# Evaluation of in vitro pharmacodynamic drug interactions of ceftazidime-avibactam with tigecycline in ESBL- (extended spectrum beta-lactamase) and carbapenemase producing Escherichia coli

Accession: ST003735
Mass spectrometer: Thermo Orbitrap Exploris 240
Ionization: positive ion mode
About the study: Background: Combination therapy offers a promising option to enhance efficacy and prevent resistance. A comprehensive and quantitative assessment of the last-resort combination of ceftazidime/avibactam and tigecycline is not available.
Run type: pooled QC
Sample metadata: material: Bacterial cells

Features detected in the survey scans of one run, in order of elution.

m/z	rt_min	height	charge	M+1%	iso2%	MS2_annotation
116.070	0.02	1.9e7	-	-	-
122.081	0.06	1.1e7	-	-	-
116.070	0.20	1.9e7	1	5	-
122.081	0.20	1.2e7	-	-	-
122.081	0.30	1.2e7	-	-	-
116.070	0.32	1.9e7	1	6	-
122.081	0.40	1.2e7	1	0	-
116.070	0.41	1.9e7	1	6	-
122.081	0.47	1.2e7	-	-	-
628.194	0.70	7.3e7	1	48	31
371.101	0.70	4.9e7	1	23	16
554.175	0.70	3.6e7	1	44	25
223.063	0.70	1.2e7	1	6	10
355.070	0.70	8.4e6	-	-	-
445.120	0.72	8.6e6	1	31	21
776.231	0.75	2.8e7	1	66	49
663.453	0.75	1.6e7	1	45	10
850.250	0.75	9.5e6	1	70	58
702.213	0.76	4.7e7	1	56	40
326.378	0.78	1.1e7	1	23	4	C22H48N+
304.300	0.81	8.4e6	1	24	-	C21H38N [M]+
370.270	0.81	7.0e6	-	-	-
211.144	0.84	2.0e7	1	13	-
514.323	0.84	1.5e7	-	-	-	C24H44N5O7+
427.291	0.84	9.5e6	-	-	-	C21H39N4O5+
439.291	0.86	1.0e8	-	-	-	C22H39N4O5+
342.202	0.86	3.4e7	-	-	-	C16H28N3O5+
356.218	0.86	1.1e7	-	-	-	C17H30N3O5+
197.128	0.86	9.4e6	1	11	-
491.286	0.86	7.7e6	-	-	-	C25H39N4O6+
470.297	0.86	7.2e6	-	-	-	C22H40N5O6+
195.113	0.90	8.2e6	1	12	-	C10H15N2O2+
275.207	0.94	9.6e6	1	13	-
132.102	0.95	7.3e6	-	-	-	C6H14NO2+
342.238	1.00	7.5e7	1	17	2
685.485	1.00	1.5e7	1	30	-
687.501	1.00	9.9e6	1	42	10
100.076	1.01	3.3e7	-	-	-
671.469	1.01	1.2e7	1	33	5
413.276	1.01	7.2e6	-	-	-	C20H37N4O5+
245.186	1.03	1.3e8	1	13	1	C12H25N2O3+
328.223	1.03	6.3e7	1	17	1
279.170	1.03	2.0e7	1	16	-
316.223	1.04	1.7e7	1	18	1
116.070	1.09	1.8e7	-	-	-
100.076	1.11	4.3e7	-	-	-
100.076	1.14	3.7e7	-	-	-
122.081	1.14	1.3e7	-	-	-
116.071	1.15	1.8e7	-	-	-
122.081	1.20	1.3e7	-	-	-
116.070	1.21	2.0e7	-	-	-
116.070	1.27	1.9e7	-	-	-
251.150	1.46	6.2e7	-	-	-
332.331	1.46	7.1e6	-	-	-	C23H42N [M]+
100.076	1.51	4.8e7	-	-	-
252.153	1.51	7.3e6	-	-	-
271.201	1.52	3.1e7	1	15	-	C14H27N2O3+
241.155	1.52	1.3e7	1	15	-	C12H21N2O3+
257.186	1.54	4.5e7	1	13	-	C13H25N2O3+
158.117	1.54	1.3e7	1	7	-
305.186	1.55	1.8e7	1	17	-
227.139	1.55	1.8e7	1	12	-	C11H19N2O3+
289.158	1.55	8.6e6	1	12	5	C13H25N2O3S+
291.170	1.57	1.3e7	1	17	-	C16H23N2O3+
354.238	1.57	9.2e6	1	19	-	C18H32N3O4+
100.076	1.58	8.0e7	1	5	-
116.070	1.62	1.7e7	-	-	-
359.181	1.65	7.2e6	1	17	-	C16H27N2O7+
340.223	1.68	6.7e6	-	-	-	C17H30N3O4+
342.202	1.69	1.8e8	1	16	1	C16H28N3O5+
356.218	1.69	2.7e7	1	19	-
255.170	1.69	2.7e7	1	13	-	C13H23N2O3+
321.181	1.69	2.5e7	1	18	-	C17H25N2O4+
376.186	1.69	2.2e7	1	20	-
118.086	1.69	1.9e7	1	7	12	C5H12NO2+
584.328	1.69	1.7e7	-	-	-
374.174	1.69	1.3e7	-	-	-	C16H28N3O5S+
392.254	1.69	1.3e7	1	24	-
277.118	1.69	1.3e7	-	-	-
259.165	1.69	1.2e7	1	12	-	C12H23N2O4+
132.102	1.69	1.2e7	-	-	-
316.129	1.69	1.2e7	1	20	-
307.165	1.69	1.1e7	-	-	-	C16H23N2O4+
439.255	1.69	8.8e6	-	-	-	C21H35N4O6+
261.123	1.69	8.7e6	1	17	-	C14H17N2O3+
183.091	1.69	8.2e6	-	-	-
197.128	1.69	7.4e6	1	6	-
360.191	1.69	7.0e6	1	26	-
386.228	1.69	7.0e6	-	-	-
586.380	1.71	1.4e7	1	31	-
358.270	1.71	1.1e7	-	-	-
155.081	1.71	9.5e6	1	8	-	C7H11N2O2+
489.307	1.71	9.4e6	1	29	-	C26H41N4O5+
245.095	1.72	1.5e7	1	11	-
181.097	1.72	7.7e6	-	-	-	C9H13N2O2+
199.108	1.75	1.1e7	1	10	-	C9H15N2O3+
441.307	1.78	8.7e7	1	21	3	C22H41N4O5+
122.081	1.82	1.0e7	-	-	-
88.112	1.83	7.0e6	-	-	-
289.154	1.85	2.6e7	1	17	1	C16H21N2O3+
